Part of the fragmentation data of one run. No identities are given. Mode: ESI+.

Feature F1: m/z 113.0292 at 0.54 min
# top (70-100%)
69.0548 70.9908 80.0464 85.0078 113.0265
# high (30-70%)
56.9402 58.9387 86.0127 89.0334
# mid (10-30%)
53.0349 54.0282 55.0357 55.0515 55.9300 56.0455 68.0464 72.0006 72.9329 72.9876 96.0417 98.0055 99.0049

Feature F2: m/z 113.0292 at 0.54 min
# top (70-100%)
70.9920
# high (30-70%)
55.9318 58.9932 68.0448 72.9342
# mid (10-30%)
50.0108 51.0224 53.0371 54.0399 57.0395 57.9334 59.9861 59.9966 63.0205 72.9876 85.0109
# low (0-10%)
55.0362 59.9268 80.0484 86.0079

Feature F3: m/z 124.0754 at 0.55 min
# top (70-100%)
124.0731
# mid (10-30%)
65.0360 81.0538 96.0768 110.0202
# low (0-10%)
55.0520 55.9321 58.9912 67.0123 67.9327 70.0631 79.0497 80.0237 80.0443 81.0417 82.0503 99.0219 106.0592 108.0383 109.0056 111.0282 112.0244

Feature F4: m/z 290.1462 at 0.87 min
# top (70-100%)
290.1455
# low (0-10%)
138.0534 170.8619 191.0049 226.0139 250.1605 263.1934 273.1422

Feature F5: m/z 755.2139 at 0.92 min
# top (70-100%)
755.2161
# mid (10-30%)
687.2267 688.2264
# low (0-10%)
433.0869 443.5220 625.2115 689.2266 690.2198 691.2234 709.2108 710.2094 711.2067

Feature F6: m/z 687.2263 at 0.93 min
# top (70-100%)
687.2291
# low (0-10%)
165.1335 278.0246 368.0102 629.9523 669.2209

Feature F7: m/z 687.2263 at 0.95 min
# top (70-100%)
687.2294
# low (0-10%)
50.0067 188.9466 469.0914 470.0732 616.1669 670.1909 683.2515

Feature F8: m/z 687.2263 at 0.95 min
# top (70-100%)
687.2273
# low (0-10%)
135.0886 207.9939 272.0120 316.0360 337.0448 340.0280 357.0041 386.0321 387.0361 389.0523 424.0929 431.1280 468.4171 522.1202 591.4767 633.2263 651.1929 652.1803 669.2106 670.2094 682.3707

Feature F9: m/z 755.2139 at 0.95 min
# top (70-100%)
755.2153
# low (0-10%)
131.1304 200.9767 258.8613 345.0022 381.4377 493.1026 682.4653 687.2238 689.2286 698.5626 709.2211 751.3167 753.1685

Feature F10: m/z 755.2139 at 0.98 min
# top (70-100%)
687.2272
# high (30-70%)
688.2267 689.2284
# mid (10-30%)
690.2289 691.2339
# low (0-10%)
669.2001 711.2101 755.2029

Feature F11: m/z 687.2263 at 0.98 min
# top (70-100%)
687.2267
# low (0-10%)
137.1014 198.9016 244.0001 414.6885 534.1721 611.6340 641.9047 660.7103 668.0028 669.2238 670.1992

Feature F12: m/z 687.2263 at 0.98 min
# top (70-100%)
687.2260
# low (0-10%)
69.8867 257.9808 415.0693 496.8707 614.9753 641.2322 669.2418 670.2126 683.0701 683.4410 685.2859

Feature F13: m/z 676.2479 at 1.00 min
# top (70-100%)
676.2499
# low (0-10%)
141.9738 277.0144 303.2221 317.0626 359.0196

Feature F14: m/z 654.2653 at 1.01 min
# top (70-100%)
654.2684
# high (30-70%)
220.0257 234.0602 237.0399 268.0711 322.1174 339.0535 378.1502 379.1473 389.0866 408.1651
# mid (10-30%)
99.0528 180.0053 199.0550 239.0452 284.0749 353.1466 409.1251 422.1339 425.1428 457.1490 537.2292

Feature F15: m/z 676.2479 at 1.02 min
# top (70-100%)
676.2491
# low (0-10%)
122.9487 134.1734 154.0781 262.0734 354.8251 378.0683 379.0525 508.1018 632.0375 672.2693 672.3142 674.5036

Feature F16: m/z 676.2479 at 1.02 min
# top (70-100%)
676.2468
# mid (10-30%)
218.9690
# low (0-10%)
183.0323 218.0145 231.0135 237.0473 279.0303 289.1225 304.1674 361.0416 363.0535 394.1093 407.0724 420.0730 430.1315 434.1063 448.1046 450.1362 510.1221 546.1545 612.2075 658.2265

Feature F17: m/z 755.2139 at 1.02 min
# top (70-100%)
755.2145
# low (0-10%)
141.1831 177.9380 286.1107 351.0193 369.0575 375.2039 426.0891 577.1609 687.2196 687.2733 688.2443 688.7094 689.2171 736.0968 750.5018 750.5492

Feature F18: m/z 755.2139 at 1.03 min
# top (70-100%)
755.2131
# mid (10-30%)
687.2237 688.2244
# low (0-10%)
305.0112 326.0024 483.3368 528.1390 667.1512 687.8235 689.2332 690.2311 691.2288 709.2162 710.2045 711.2036

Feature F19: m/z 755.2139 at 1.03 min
# top (70-100%)
687.2294 688.2280 689.2283
# mid (10-30%)
690.2289 691.2355
# low (0-10%)
530.1146 669.2166 709.2072 755.2118

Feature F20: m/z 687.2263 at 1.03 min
# top (70-100%)
687.2255
# low (0-10%)
84.0762 117.0623 247.0036 259.0207 265.7935 272.0089 302.9870 381.1006 447.0765 490.7858 497.3865 507.1041 520.5460 552.1660 578.1339 599.2288 605.2125 607.2306 642.0682 669.2170 682.9262

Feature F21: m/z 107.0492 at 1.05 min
# top (70-100%)
77.0307 79.0444
# high (30-70%)
55.9269 78.0362
# mid (10-30%)
53.0309 81.9264
# low (0-10%)
67.0466 80.0470 81.0247

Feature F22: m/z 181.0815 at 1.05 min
# top (70-100%)
125.0626 154.0547 181.0852
# high (30-70%)
70.0587
# mid (10-30%)
53.0315 56.0433 67.0464 84.0708 127.0477 127.0681 137.0191 151.1134 153.0960 155.0618 164.0055 179.0500
# low (0-10%)
84.0328 128.0397 136.0687 139.0540 151.0323 153.0490

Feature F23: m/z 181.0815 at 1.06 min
# top (70-100%)
70.0576 127.0453
# high (30-70%)
77.0307 89.0284 98.0543 101.0248 103.0477 128.0397 153.0484
# mid (10-30%)
51.9316 56.0028 84.0357 114.0217 114.0424 125.0602 126.0368 140.0391 141.0476 152.0403 154.0531 161.0926
# low (0-10%)
168.0531

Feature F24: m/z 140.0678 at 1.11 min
# top (70-100%)
96.0737
# mid (10-30%)
98.0892 98.9913 111.0398 115.0475
# low (0-10%)
58.0584 67.0358 80.9910 81.0495 96.9167 97.0734 99.0077 111.0829 113.0989 123.0768

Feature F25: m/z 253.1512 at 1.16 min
# top (70-100%)
121.0623 130.1213 195.1112 211.0805
# high (30-70%)
57.0676 83.0454 128.0992 137.0758 139.0867 140.0713 165.1051 177.1445 184.0325 207.1156 226.0308 228.1667 238.1598 243.8563
# mid (10-30%)
125.9902 181.0132 207.9913 233.1111

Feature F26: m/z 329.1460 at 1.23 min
# top (70-100%)
329.1479
# mid (10-30%)
125.0554 157.0754 209.1537 219.1190 234.1628 249.0323 271.0456 312.0107
# low (0-10%)
152.0257 152.0735 167.1077 212.7784 213.9628 248.0980 257.0234 285.1014 314.1147

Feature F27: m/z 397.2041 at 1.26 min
# top (70-100%)
397.2025
# low (0-10%)
133.0823 239.0621 295.1278 310.1550 322.1924 323.1242 340.1113 354.1280 354.1974 380.1994 381.0496

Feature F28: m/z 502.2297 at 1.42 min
# top (70-100%)
502.2285
# mid (10-30%)
267.0962 356.2086
# low (0-10%)
89.0609 100.0779 153.0494 191.0440 191.1177 219.0717 227.0917 237.1380 361.0131 377.1342 378.0889 379.0908 403.1561 404.1297 420.1419 444.1880 489.2074

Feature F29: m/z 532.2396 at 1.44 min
# top (70-100%)
532.2415
# low (0-10%)
73.0293 86.0336 360.1017 399.0576

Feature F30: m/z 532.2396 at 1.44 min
# top (70-100%)
532.2407
# low (0-10%)
168.0700 338.0742 458.2079 482.1922 504.1601 529.3251

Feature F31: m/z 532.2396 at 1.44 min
# top (70-100%)
532.2372
# mid (10-30%)
202.0744
# low (0-10%)
124.8758 138.0908 162.0848 214.0744 229.0689 235.1458 300.1169 313.1339 354.1717 363.2350 393.1135 411.1944 433.1817 517.2133 518.2064 519.2259

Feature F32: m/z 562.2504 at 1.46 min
# top (70-100%)
562.2497
# low (0-10%)
112.0835 450.1446

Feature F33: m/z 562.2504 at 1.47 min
# top (70-100%)
562.2516
# mid (10-30%)
308.1489 386.2038 547.2534
# low (0-10%)
123.0671 135.0728 182.1923 248.1346 309.1085 354.1808 357.0172 370.1769 387.3634 532.2155 533.2212 546.2126 559.6747

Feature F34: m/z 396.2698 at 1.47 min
# top (70-100%)
70.0660
# high (30-70%)
98.0606 122.0599 130.0641 137.0522 138.1271 165.0627 168.0606 179.0990 190.0794 190.1431 198.0893 213.0850 218.1111 273.1493 353.0892 378.2505
# mid (10-30%)
71.0564 125.0961 212.0715 220.1021 250.1165

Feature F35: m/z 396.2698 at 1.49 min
# top (70-100%)
396.2697
# low (0-10%)
61.0400 126.8934 166.0322 239.1399 284.0855 295.2035 341.1775 355.1861

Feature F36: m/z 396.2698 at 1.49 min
# top (70-100%)
396.2698
# low (0-10%)
71.0832 89.0571 107.0495 218.0554 238.1350 243.1017 253.0735 268.1249 269.1511 280.9778 283.0490 284.1024 297.1833 307.1317 318.1393 324.1640 334.2007 335.2003 378.8540 394.1644

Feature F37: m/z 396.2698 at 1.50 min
# top (70-100%)
137.0800 166.1046
# high (30-70%)
82.0155 86.0980 163.0341 200.9868 220.0930 221.0987 262.9166 269.0945 351.1294 381.2064
# mid (10-30%)
187.1743 230.0264 289.1843 324.1758

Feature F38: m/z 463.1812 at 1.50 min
# top (70-100%)
463.1826
# low (0-10%)
117.9619 219.1085 250.1653 272.8688 279.0974 300.1634 301.1956 374.9762 377.2491 378.2172 395.1125 403.1187 461.1424

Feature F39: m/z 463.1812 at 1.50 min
# top (70-100%)
136.0777 153.0981 172.0028 269.0464 445.2950
# high (30-70%)
234.0030 274.9574 304.0679 310.1329 334.2138 359.0092 359.1442 385.1345
# mid (10-30%)
242.0806 281.2775 341.1201 376.2029
# low (0-10%)
402.1575

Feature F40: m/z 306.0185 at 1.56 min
# top (70-100%)
306.0192
# high (30-70%)
291.0752
# low (0-10%)
165.1001 203.0856 227.0904 289.1849 289.2036 290.0523 292.0018 292.0845

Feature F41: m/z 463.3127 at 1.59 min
# top (70-100%)
207.1065 463.3153
# high (30-70%)
81.0177 265.1473 265.1616 351.1893
# mid (10-30%)
109.0548 177.1020 180.0889 208.1118 214.9969 250.1542 269.0899 305.1691 306.1675 317.1752 323.1974 324.1136 446.3146 447.3023
# low (0-10%)
236.1588 279.1642

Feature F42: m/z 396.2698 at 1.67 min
# top (70-100%)
396.2689
# low (0-10%)
95.0349 101.0605 281.2245 286.1231 291.1469 292.1454 304.8562 320.2585 329.1371 336.0921 340.2862 350.0795 351.1189 363.2905 371.2347 380.3299 380.8773 381.3160 382.0253 393.9783 394.4588

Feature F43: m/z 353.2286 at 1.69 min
# top (70-100%)
353.2289
# low (0-10%)
71.0469 113.0947 123.0631 137.0558 137.0973 163.1092 189.1670 195.0811 201.1146 206.0758 206.1037 220.0366 235.1297 280.0615 288.1992 289.1906 308.1506 312.1071 317.1919 318.1909 335.1943

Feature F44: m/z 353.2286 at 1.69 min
# top (70-100%)
179.0936 295.0650
# high (30-70%)
62.0609 165.0759 178.0736 231.0404 232.1357 245.0906 301.0657
# mid (10-30%)
68.0574 135.0443 161.9498 195.0980 207.1224 230.0572 299.0998
# low (0-10%)
94.0638 137.0643 174.0759 312.1367

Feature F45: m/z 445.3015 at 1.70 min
# top (70-100%)
445.3029
# low (0-10%)
84.0828 114.0924 162.0514 165.0996 169.0490 207.1036 213.1301 217.0556 217.1014 221.1212 227.0879 234.0558 248.0705 293.2141 300.0812 309.0724 317.1733 324.1463 410.3082 430.2178 442.8026

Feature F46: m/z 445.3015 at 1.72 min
# top (70-100%)
445.3012
# low (0-10%)
216.0436 216.7634 293.1746 295.1945

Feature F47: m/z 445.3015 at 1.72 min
# top (70-100%)
445.3007
# low (0-10%)
135.0519 205.0802 265.1546 266.1474 288.0881 325.1791 328.0967 333.1210 339.2191 364.2863 427.2890 429.3030

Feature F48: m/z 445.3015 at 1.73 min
# top (70-100%)
83.0112 109.0475 122.0585 191.1094 207.1099 208.1138 317.1726 343.2063
# high (30-70%)
56.0597 72.0799 127.9934 131.0805 135.0518 150.1332 170.0534 191.0019 225.1059 265.1522 291.1627 315.1990
# mid (10-30%)
168.0870 249.1056

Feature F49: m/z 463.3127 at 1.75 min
# top (70-100%)
463.3102
# high (30-70%)
288.1246 293.1812 445.2881
# mid (10-30%)
64.9748 67.0573 73.0293 139.0583 153.0386 154.0381 215.0895 221.1176 291.0950 311.0156 333.1716 351.1863 411.1488 411.1701 422.0937 446.3077
# low (0-10%)
96.0438 280.1679

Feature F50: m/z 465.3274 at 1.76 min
# top (70-100%)
465.3271
# mid (10-30%)
172.9021 263.1845 293.1833 297.1777 353.1983 394.1529
# low (0-10%)
57.0684 109.0253 172.0348 208.0919 220.0398 248.1024 285.1578 290.0854 294.1980 294.2574 299.0574 323.1806 376.1732 382.1555 408.1117

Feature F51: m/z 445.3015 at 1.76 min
# top (70-100%)
445.3018
# low (0-10%)
108.1078 160.0341 217.1525 317.8959 333.1712 345.1973 359.9047 379.9945 381.2027 427.3758 427.9836 428.1765 429.2292 443.0644

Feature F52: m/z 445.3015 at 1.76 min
# top (70-100%)
445.3020
# mid (10-30%)
136.0605
# low (0-10%)
104.0658 109.0499 137.0566 144.0790 194.1098 207.1071 222.1350 261.1008 265.1491 294.0379 295.2236 298.0895 307.2019 314.0952 335.1964 343.2501 383.0338 427.2064 427.2955 429.2647

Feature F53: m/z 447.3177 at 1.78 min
# top (70-100%)
447.3177
# low (0-10%)
136.0625 224.1308 235.1350 385.0935 403.0293 420.2221

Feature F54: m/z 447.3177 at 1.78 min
# top (70-100%)
447.3195
# low (0-10%)
107.0887 136.0608 137.0684 140.0620 141.1209 158.0568 159.0584 167.1035 174.0573 207.1100 235.1350 293.0944 295.2491 395.1691 430.2759 431.3160 433.3257

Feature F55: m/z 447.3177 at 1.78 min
# top (70-100%)
136.0602 207.1095
# high (30-70%)
109.0457 249.1542 447.3157
# mid (10-30%)
107.0836 110.0591 137.0564 208.1139 231.1709 276.1745 304.1256 319.1971 331.1481 335.1908
# low (0-10%)
209.1114 211.0765 235.1456 264.1378 290.2023 359.2369 429.3076

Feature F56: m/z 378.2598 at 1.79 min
# top (70-100%)
378.2603
# low (0-10%)
99.0772 107.0869 110.0546 157.1192 208.0891 247.1958 256.0968 361.1986 361.2522

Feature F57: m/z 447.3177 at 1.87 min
# top (70-100%)
447.3185
# low (0-10%)
95.0812 140.0691

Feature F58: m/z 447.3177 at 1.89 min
# top (70-100%)
447.3151
# mid (10-30%)
55.0553 125.0901 298.1735 308.2025 335.1901
# low (0-10%)
122.0601 207.1105 249.1503 307.1960 319.1536 319.2334 321.0336 429.2939

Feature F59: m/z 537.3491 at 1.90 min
# top (70-100%)
537.3507
# mid (10-30%)
437.3336
# low (0-10%)
154.0791 399.2880 438.3308 439.3312 440.2176 443.2261 487.2609 519.3283 533.2383

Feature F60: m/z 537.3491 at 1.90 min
# top (70-100%)
437.3331
# high (30-70%)
537.3486
# mid (10-30%)
438.3356
# low (0-10%)
439.3410 519.3323

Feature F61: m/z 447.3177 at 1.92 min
# top (70-100%)
447.3164
# low (0-10%)
152.0674 255.0898 255.1619 279.2306 292.1946 294.0794 307.2158 319.2326 333.2030 337.2030 360.1027 385.0591 387.1862 408.7747 429.2998

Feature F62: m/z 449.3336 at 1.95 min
# top (70-100%)
449.3345
# mid (10-30%)
337.2077
# low (0-10%)
89.0570 112.0414 122.0523 180.0803 194.1504 249.1614 279.1258 307.1946 319.2279 320.2391 338.2124 431.3320

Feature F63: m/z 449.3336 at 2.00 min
# top (70-100%)
449.3329
# low (0-10%)
121.0969 127.0643 133.0974 140.0664 173.1320 265.1897 271.1630 274.1781 303.1580 307.2111 310.1790 314.0952 319.1089 353.3037 362.3156 378.1167 396.2192 435.2199

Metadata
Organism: Antarctic bacteria
MS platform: Agilent QTOF
Preparation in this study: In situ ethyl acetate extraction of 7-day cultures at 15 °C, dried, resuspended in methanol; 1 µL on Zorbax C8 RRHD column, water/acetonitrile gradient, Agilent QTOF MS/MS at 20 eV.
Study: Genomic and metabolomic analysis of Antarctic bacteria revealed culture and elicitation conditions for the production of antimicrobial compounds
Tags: Metabolome, Antarctic, Bacteria
